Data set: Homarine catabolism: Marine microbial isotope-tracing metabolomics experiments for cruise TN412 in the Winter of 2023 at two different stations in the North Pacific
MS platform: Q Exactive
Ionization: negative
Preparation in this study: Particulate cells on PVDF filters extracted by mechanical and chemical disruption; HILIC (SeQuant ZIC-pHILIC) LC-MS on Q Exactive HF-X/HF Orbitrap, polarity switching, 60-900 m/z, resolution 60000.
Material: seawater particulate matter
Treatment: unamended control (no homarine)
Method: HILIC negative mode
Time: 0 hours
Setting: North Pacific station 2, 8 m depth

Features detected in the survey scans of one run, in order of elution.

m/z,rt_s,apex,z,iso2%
76.987,807,2.3e5,-,-
101.023,808,1.1e5,-,-
145.013,808,7.4e4,-,-
264.911,808,3.9e4,-,-
66.009,810,3.7e5,-,-
122.035,810,3.4e5,-,-
82.040,810,3.4e5,-,-
118.040,810,2.6e5,-,-
124.051,810,2.4e5,-,-
107.024,810,2.3e5,-,-
65.997,810,2.3e5,-,-
134.981,810,2.3e5,-,-
121.040,810,1.4e5,-,-
69.008,810,1.4e5,-,-
125.035,810,1.3e5,-,-
61.003,810,1.2e5,-,-
96.056,810,1.2e5,-,-
173.083,810,1.1e5,-,-
104.024,810,7.7e4,-,-
133.059,810,7.0e4,-,-
94.040,810,6.0e4,-,-
164.082,810,5.8e4,-,-
94.003,810,5.0e4,-,-
146.054,810,4.9e4,-,-
158.072,810,4.4e4,-,-
129.030,810,4.1e4,-,-
179.057,810,3.9e4,-,-
81.045,811,3.6e5,-,-
95.024,811,2.4e5,-,-
137.035,811,1.2e5,-,-
151.062,811,6.2e4,-,-
100.039,811,6.1e4,-,-
193.073,811,4.5e4,-,-
119.035,811,4.1e4,-,-
61.017,812,4.1e5,-,-
190.974,813,2.7e5,-,-
117.045,814,5.1e4,-,-
177.040,814,4.1e4,-,-
141.001,815,9.5e4,-,-
272.924,815,3.8e4,-,-
172.976,816,8.8e4,-,-
271.901,816,3.8e4,-,-
61.017,818,3.4e5,-,-
195.810,819,3.9e5,-,-
96.959,819,1.4e5,-,-
78.918,819,1.2e5,-,-
135.067,819,1.1e5,-,-
212.236,819,4.3e4,-,-
92.959,819,4.1e4,-,-
151.039,820,4.9e4,-,-
133.984,821,2.0e5,-,-
95.060,821,4.2e4,-,-
61.027,823,6.5e4,-,-
89.023,825,7.4e4,-,-
347.882,827,4.0e4,-,-
175.024,828,1.6e5,-,-
112.039,828,5.2e4,-,-
107.037,828,5.0e4,-,-
211.074,828,4.7e4,-,-
76.003,830,7.3e4,-,-
203.093,830,4.4e4,-,-
61.017,831,3.4e5,-,-
61.002,831,1.9e5,-,-
117.019,831,6.1e4,-,-
129.030,831,4.1e4,-,-
146.054,831,3.8e4,-,-
84.044,832,5.2e4,-,-
112.984,832,4.4e4,-,-
97.040,833,1.5e5,-,-
138.030,833,5.8e4,-,-
137.046,833,5.6e4,-,-
110.024,833,4.9e4,-,-
148.062,833,4.2e4,-,-
103.003,833,1.5e5,-,-
121.028,834,1.5e5,-,-
115.003,835,7.6e4,-,-
165.019,836,3.6e5,1,-
179.056,838,7.7e4,-,-
212.132,838,4.5e4,-,-
256.947,839,6.4e4,-,-
158.035,839,4.7e4,-,-
166.952,839,3.9e4,-,-
138.019,840,5.7e4,-,-
90.009,841,3.3e5,-,-
61.001,841,1.7e5,-,-
172.062,841,1.4e5,-,-
210.078,841,8.1e4,-,-
166.061,841,8.0e4,-,-
117.045,841,5.6e4,-,-
203.093,841,5.4e4,-,-
151.062,841,5.4e4,-,-
196.062,841,5.3e4,-,-
71.013,841,5.1e4,-,-
142.040,841,5.0e4,-,-
147.030,841,4.8e4,-,-
157.123,845,1.0e5,-,-
94.004,845,7.6e4,-,-
79.029,845,7.4e4,-,-
176.046,845,5.3e4,-,-
107.037,846,5.0e4,-,-
108.019,847,2.1e5,-,-
149.046,847,1.5e5,-,-
76.987,847,1.5e5,-,-
104.024,847,6.7e4,-,-
211.912,847,6.5e4,-,-
212.235,847,5.5e4,-,-
76.003,847,4.8e4,-,-
84.027,847,4.2e4,-,-
176.082,847,4.0e4,-,-
162.078,849,7.2e4,-,-
207.953,849,6.9e4,-,-
271.901,849,4.8e4,-,-
148.112,849,4.2e4,-,-
222.930,852,6.2e4,-,-
193.073,853,4.8e4,-,-
220.945,853,4.0e4,-,-
93.045,853,3.9e4,-,-
85.040,853,3.8e4,-,-
113.035,858,9.7e4,-,-
156.000,858,7.6e4,-,-
139.050,858,5.5e4,-,-
137.046,858,5.5e4,-,-
228.089,858,4.9e4,-,-
132.019,858,4.7e4,-,-
241.923,858,4.2e4,-,-
174.067,858,6.8e4,-,-
212.132,858,4.3e4,-,-
143.035,858,3.9e4,-,-
116.927,860,1.3e5,-,-
95.060,863,4.8e4,-,-
263.912,864,5.8e4,-,-
61.003,865,1.1e5,-,-
158.071,866,4.5e4,-,-
164.939,867,5.4e4,-,-
348.881,867,5.2e4,-,-
176.057,867,3.9e4,-,-
283.630,868,4.1e4,-,-
135.970,868,3.8e4,-,-
214.933,869,4.0e4,-,-
166.952,869,3.8e4,-,-
87.019,870,4.1e4,-,-
96.959,870,3.4e5,-,-
272.924,870,4.7e4,-,-
146.024,870,4.0e4,-,-
192.972,872,1.1e5,-,-
226.054,872,9.5e4,-,-
150.959,873,7.5e4,-,-
95.024,875,2.7e5,-,-
208.950,875,8.2e4,-,-
100.003,875,4.0e4,-,-
101.035,875,4.0e4,-,-
225.089,875,3.9e4,-,-
76.003,876,7.7e4,-,-
138.030,876,7.3e4,-,-
137.046,876,6.5e4,-,-
84.027,876,5.4e4,-,-
132.019,876,3.9e4,-,-
87.044,877,2.3e5,-,-
61.004,877,5.3e4,-,-
196.062,877,4.3e4,-,-
122.071,877,4.2e4,-,-
99.019,878,1.5e5,-,-
69.008,878,1.4e5,-,-
96.008,878,1.1e5,-,-
165.077,878,9.8e4,-,-
79.029,878,7.5e4,-,-
150.030,878,7.2e4,-,-
107.037,878,6.1e4,-,-
94.004,878,5.7e4,-,-
191.057,878,5.4e4,-,-
71.013,878,5.1e4,-,-
147.030,878,4.6e4,-,-
73.016,878,4.5e4,-,-
154.061,878,4.4e4,-,-
72.992,878,4.4e4,-,-
148.961,879,3.7e5,-,-
204.088,879,4.5e4,-,-
206.952,880,2.0e5,-,-
76.987,880,1.3e5,-,-
112.998,880,4.9e4,-,-
190.918,880,4.6e4,-,-
176.046,880,4.6e4,-,-
151.039,880,4.3e4,-,-
88.003,880,4.0e4,-,-
137.054,880,3.8e4,-,-
151.050,881,5.0e4,-,-
115.029,882,6.4e4,-,-
135.982,882,4.2e4,-,-
158.035,882,4.0e4,-,-
109.941,882,3.8e4,-,-
90.009,882,2.7e5,-,-
161.046,882,1.3e5,-,-
89.013,882,1.1e5,-,-
158.072,882,5.2e4,-,-
155.035,882,4.4e4,-,-
135.944,883,1.9e5,-,-
264.413,884,5.6e4,-,-
156.942,885,7.5e4,-,-
174.067,885,6.9e4,-,-
178.061,885,6.7e4,-,-
225.089,885,5.8e4,-,-
191.093,885,5.4e4,-,-
117.045,885,4.4e4,-,-
200.057,885,3.8e4,-,-
140.965,886,1.5e5,-,-
100.984,886,1.1e5,-,-
80.916,886,1.0e5,-,-
119.024,886,9.8e4,-,-
160.062,886,8.1e4,-,-
142.040,886,6.5e4,-,-
158.046,886,5.1e4,-,-
112.039,886,5.1e4,-,-
157.011,886,4.0e4,-,-
61.004,887,5.8e4,-,-
61.004,887,5.6e4,-,-
156.000,888,6.2e4,-,-
149.962,889,5.9e4,-,-
116.927,890,1.2e5,-,-
99.988,891,6.1e4,-,-
112.984,891,4.0e4,-,-
255.233,892,1.3e5,-,-
125.035,892,1.2e5,-,-
82.029,893,4.0e5,-,-
84.019,893,9.2e4,-,-
114.019,893,8.6e4,-,-
143.107,894,1.4e5,-,-
103.998,894,2.3e5,-,-
115.075,900,3.2e5,-,-
158.007,900,2.9e5,-,-
96.870,903,3.9e5,-,-
428.809,904,3.6e5,-,-
123.985,904,2.7e5,-,-
226.913,904,2.4e5,-,-
95.951,909,3.4e5,-,-
249.977,910,2.9e5,-,-
97.030,910,2.2e5,-,-
73.028,912,2.4e5,-,-
215.074,913,2.2e5,-,-
123.983,914,1.5e5,-,-
124.051,915,2.8e5,-,-
157.123,915,1.5e5,-,-
61.017,916,3.1e5,-,-
158.007,916,2.2e5,-,-
107.043,917,3.3e5,-,-
133.051,917,2.8e5,-,-
91.021,917,2.3e5,-,-
163.062,918,3.4e5,-,-
86.024,918,3.1e5,-,-
108.019,918,2.7e5,-,-
61.115,918,2.5e5,-,-
87.044,918,2.4e5,-,-
110.035,920,3.8e5,-,-
61.036,920,1.3e5,-,-
76.969,921,1.7e5,-,-
76.987,924,1.6e5,-,-
95.979,924,6.8e4,-,-
115.075,925,2.1e5,-,-
336.834,925,1.3e5,-,-
283.264,925,9.6e4,-,-
138.937,925,3.0e5,-,-
154.965,925,1.3e5,-,-
98.966,925,1.1e5,-,-
249.970,925,8.1e4,-,-
115.039,925,7.4e4,-,-
133.059,926,1.0e5,-,-
184.062,927,1.0e5,-,-
256.877,927,9.7e4,-,-
72.008,928,5.4e4,-,-
111.055,930,2.8e5,-,-
65.997,930,2.6e5,-,-
225.089,930,6.2e4,-,-
176.046,930,4.9e4,-,-
212.017,930,4.3e4,-,-
118.040,931,3.7e5,-,-
124.051,931,3.1e5,-,-
157.051,931,3.0e5,-,-
138.066,931,1.9e5,-,-
161.046,931,1.3e5,-,-
173.046,931,1.3e5,-,-
141.001,931,9.5e4,-,-
120.019,931,8.8e4,-,-
216.089,931,8.6e4,-,-
161.082,931,8.1e4,-,-
158.046,931,7.6e4,-,-
117.020,931,7.5e4,-,-
199.062,931,5.0e4,-,-
135.019,931,4.9e4,-,-
237.089,931,4.5e4,-,-
134.071,932,1.4e5,-,-
143.035,932,5.5e4,-,-
195.931,932,4.8e4,-,-
103.029,932,4.4e4,-,-
255.100,932,4.0e4,-,-
96.969,933,2.2e5,-,-
237.124,933,4.2e4,-,-
61.001,934,3.1e5,-,-
128.967,934,1.5e5,-,-
186.958,936,4.6e4,-,-
166.054,937,1.6e5,-,-
149.054,937,4.6e4,-,-
100.003,937,4.1e4,-,-
152.046,938,8.4e4,-,-
158.072,938,7.0e4,-,-
215.009,938,6.0e4,-,-
226.910,938,3.9e4,-,-
196.928,939,5.4e4,-,-
98.966,940,8.5e4,-,-
126.030,941,4.2e4,-,-
89.013,943,1.6e5,-,-
194.930,943,1.5e5,-,-
147.056,943,4.3e4,-,-
93.045,943,3.9e4,-,-
130.040,943,4.1e5,1,-
118.040,943,3.8e5,-,-
146.071,943,1.5e5,-,-
119.024,943,1.5e5,-,-
137.035,943,1.3e5,-,-
178.062,943,8.1e4,-,-
210.078,943,7.7e4,-,-
144.019,943,4.0e4,-,-
85.040,943,3.8e4,-,-
99.019,944,1.4e5,-,-
133.040,944,1.4e5,-,-
252.921,944,7.6e4,-,-
165.041,944,4.6e4,-,-
71.013,946,4.5e4,-,-
222.930,947,4.8e4,-,-
61.036,948,7.9e4,-,-
134.960,949,4.9e4,-,-
146.035,950,1.3e5,-,-
89.023,950,5.2e4,-,-
201.078,951,9.8e4,-,-
61.017,953,2.8e5,-,-
214.080,953,1.1e5,-,-
268.899,953,5.6e4,-,-
90.009,954,4.0e5,-,-
147.067,954,2.6e5,-,-
162.066,954,2.4e5,-,-
172.062,954,1.8e5,-,-
175.024,954,1.4e5,-,-
174.067,954,9.3e4,-,-
142.040,954,8.6e4,-,-
183.067,954,7.6e4,-,-
165.077,954,7.0e4,-,-
205.073,954,5.1e4,-,-
192.077,954,4.4e4,-,-
199.073,954,4.3e4,-,-
283.630,954,4.0e4,-,-
98.024,955,2.2e5,-,-
160.051,955,1.4e5,-,-
139.050,955,9.0e4,-,-
203.093,955,6.4e4,-,-
132.019,955,6.3e4,-,-
176.082,955,5.4e4,-,-
147.055,955,4.0e4,-,-
103.029,955,3.9e4,-,-
123.055,956,3.6e5,-,-
171.067,956,3.3e5,-,-
93.008,956,2.4e5,-,-
177.078,956,1.9e5,-,-
97.040,956,1.8e5,-,-
144.056,956,1.8e5,-,-
116.024,956,1.7e5,-,-
111.019,956,1.5e5,-,-
125.035,956,1.5e5,-,-
187.062,956,1.5e5,-,-
173.083,956,1.3e5,-,-
108.056,956,1.3e5,-,-
202.073,956,1.3e5,-,-
104.024,956,9.9e4,-,-
164.046,956,9.7e4,-,-
140.046,956,9.3e4,-,-
160.062,956,8.5e4,-,-
138.030,956,8.4e4,-,-
107.037,956,7.8e4,-,-
127.050,956,7.5e4,-,-
188.057,956,7.5e4,-,-
61.027,956,7.0e4,-,-
200.094,956,6.9e4,-,-
164.082,956,6.7e4,-,-
204.089,956,6.7e4,-,-
155.036,956,5.4e4,-,-
180.077,956,5.2e4,-,-
125.071,956,4.4e4,-,-
149.046,957,2.0e5,-,-
98.035,957,9.2e4,-,-
191.093,957,7.8e4,-,-
191.057,957,7.1e4,-,-
115.029,957,6.5e4,-,-
165.041,957,5.1e4,-,-
255.100,957,4.1e4,-,-
92.026,957,3.9e4,-,-
134.054,957,3.8e4,-,-
148.112,958,4.0e4,-,-
87.019,959,5.0e4,-,-
78.918,959,4.5e4,-,-
126.030,961,5.3e4,-,-
179.057,961,6.3e4,-,-
84.027,961,5.7e4,-,-
107.024,962,3.0e5,-,-
